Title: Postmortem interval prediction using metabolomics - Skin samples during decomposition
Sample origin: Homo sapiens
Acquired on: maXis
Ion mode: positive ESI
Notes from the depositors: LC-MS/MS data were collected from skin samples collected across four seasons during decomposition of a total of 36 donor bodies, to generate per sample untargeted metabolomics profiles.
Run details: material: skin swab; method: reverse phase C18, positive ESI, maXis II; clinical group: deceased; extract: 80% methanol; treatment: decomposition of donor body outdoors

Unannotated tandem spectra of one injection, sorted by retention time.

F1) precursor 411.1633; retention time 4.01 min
411.1634|999
409.2540|259
409.2204|307
408.2725|208
287.0675|208
277.1474|224
229.0809|240
217.0494|208
141.0883|227
125.0921|234

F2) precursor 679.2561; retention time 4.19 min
387.1774|55
367.2198|46
366.1153|159
365.1357|999
353.2255|70
338.1080|84
337.0993|429
337.0586|100
251.1620|48
163.0168|50

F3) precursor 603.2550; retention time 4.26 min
409.0246|53
371.1744|51
369.1233|52
367.1505|98
366.1432|156
365.1361|999
365.0426|58
337.1056|114
261.1089|390
167.1087|61

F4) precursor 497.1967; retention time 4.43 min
497.2008|288
478.2886|72
317.1234|91
289.1649|75
262.1145|96
261.1095|999
258.1238|79
233.0532|86
207.1380|83
95.0496|82

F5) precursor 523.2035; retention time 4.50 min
523.2078|999
521.3142|193
487.1491|269
463.1928|457
365.1341|148
268.2202|130
261.1521|185
261.0763|146
251.1112|155
201.1278|132

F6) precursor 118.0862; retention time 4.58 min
118.0887|999
104.2041|43
96.5162|167

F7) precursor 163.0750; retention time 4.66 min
163.0738|999
105.0331|270

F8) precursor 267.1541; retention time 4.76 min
267.1566|999
251.2077|127
249.1890|121
249.1419|113
211.0674|207
209.0585|130
149.1324|119
143.0932|110
105.0103|116
93.0736|204

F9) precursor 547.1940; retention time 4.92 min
508.1990|54
431.2584|49
339.1028|82
338.1036|348
337.1034|999
337.0172|84
277.1446|64
261.1185|89
233.0777|260
154.0759|56

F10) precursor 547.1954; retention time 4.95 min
545.3218|56
339.1089|75
338.1075|175
337.1015|999
337.0572|85
337.0145|51
335.2125|72
335.0889|143
261.1016|53
233.0758|207

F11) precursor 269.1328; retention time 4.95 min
252.0852|406
211.1479|999
211.1012|430
210.0491|441
208.1190|813
181.1849|232
164.0640|580
149.0615|464
123.1235|778
106.0401|418

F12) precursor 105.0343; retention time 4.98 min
105.0334|999
104.8998|103

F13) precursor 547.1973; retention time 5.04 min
529.3203|98
387.2430|235
359.2342|110
338.1062|279
338.0750|102
337.1049|999
307.0852|110
234.0856|134
233.0705|171
171.1005|88

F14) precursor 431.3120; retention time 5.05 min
348.2138|338
298.2784|417
255.2574|298
255.2156|248
254.2414|999
233.0816|280
191.0377|237
185.0694|288
185.0429|270
175.1416|270

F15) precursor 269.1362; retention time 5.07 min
269.1378|999
267.0635|112
251.1486|99
213.0685|112
175.1073|117
151.0590|132
141.1194|154
139.1508|108
136.0561|126
101.0628|128

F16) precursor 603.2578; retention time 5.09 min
584.3197|72
583.3205|99
428.6803|63
413.1808|84
366.1413|214
365.1302|999
261.1078|311
261.0683|83
227.1187|83
189.1078|83

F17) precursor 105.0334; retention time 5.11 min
105.0324|999
98.1948|153

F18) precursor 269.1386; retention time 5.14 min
269.1358|999
252.1983|115
251.1981|117
251.1507|117
249.1503|119
224.1754|84
211.1003|115
193.1931|79
154.1137|102
131.1146|86

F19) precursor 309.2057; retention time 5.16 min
292.1940|455
291.1890|999
263.2035|294
263.1399|259
223.1750|326
175.1130|245
153.0780|277
143.1094|299
98.9211|250
97.0294|366

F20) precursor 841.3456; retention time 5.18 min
841.3372|999
839.4813|53
782.3386|63
781.3065|218
661.2256|58
541.2436|74
317.1588|56
283.1447|56
279.1799|79
183.0841|97

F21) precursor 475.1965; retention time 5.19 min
473.2728|174
415.1659|172
295.1227|229
237.0783|189
221.1201|207
164.0804|304
163.0703|999
149.0170|412
117.0765|151
109.0701|172

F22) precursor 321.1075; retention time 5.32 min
321.1062|999
319.3040|701
319.2001|89
199.1381|71
199.1231|74
191.0924|71
163.0776|69
145.0840|66
111.1236|85
111.1082|70

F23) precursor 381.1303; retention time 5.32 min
381.1358|999
379.2866|55
361.2456|47
339.1876|49
264.1660|45
250.9222|49
237.1432|77
204.1379|57
193.1569|47
163.0841|51

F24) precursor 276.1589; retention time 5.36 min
276.1553|999
248.9611|111
233.1084|86
231.0184|57
149.0506|163
105.0390|531
105.0013|77

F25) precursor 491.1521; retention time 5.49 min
475.1046|432
371.0803|241
335.1115|163
334.0960|999
285.0674|178
267.0450|174
249.0440|160
160.9874|158
149.0615|526
105.0339|564

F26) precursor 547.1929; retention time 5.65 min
547.1956|30
545.1799|194
339.1059|26
338.1096|247
337.1010|999
336.9761|31
317.1726|24
272.2118|27
234.0765|52
233.0769|256

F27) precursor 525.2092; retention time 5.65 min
466.2938|271
409.1320|709
409.1017|607
313.0987|354
305.0940|999
261.1111|784
157.0919|407
149.0635|377
125.1009|369
105.0316|396

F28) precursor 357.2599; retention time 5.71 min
357.2589|999
355.2762|55
355.2408|26
340.2634|37
322.3088|30
265.0517|25
179.0549|26
164.0654|26
163.0771|69
149.0582|62

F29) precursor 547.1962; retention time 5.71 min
545.3422|137
545.2799|45
390.6714|35
338.1122|193
337.1017|999
337.0199|50
239.1497|36
233.0799|160
164.1485|34
149.0657|42

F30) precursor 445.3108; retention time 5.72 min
445.3143|999
443.3266|65
425.2540|54
277.1454|83
267.0195|53
237.1461|53
233.0749|58
192.1012|53
180.1012|53
99.0851|54
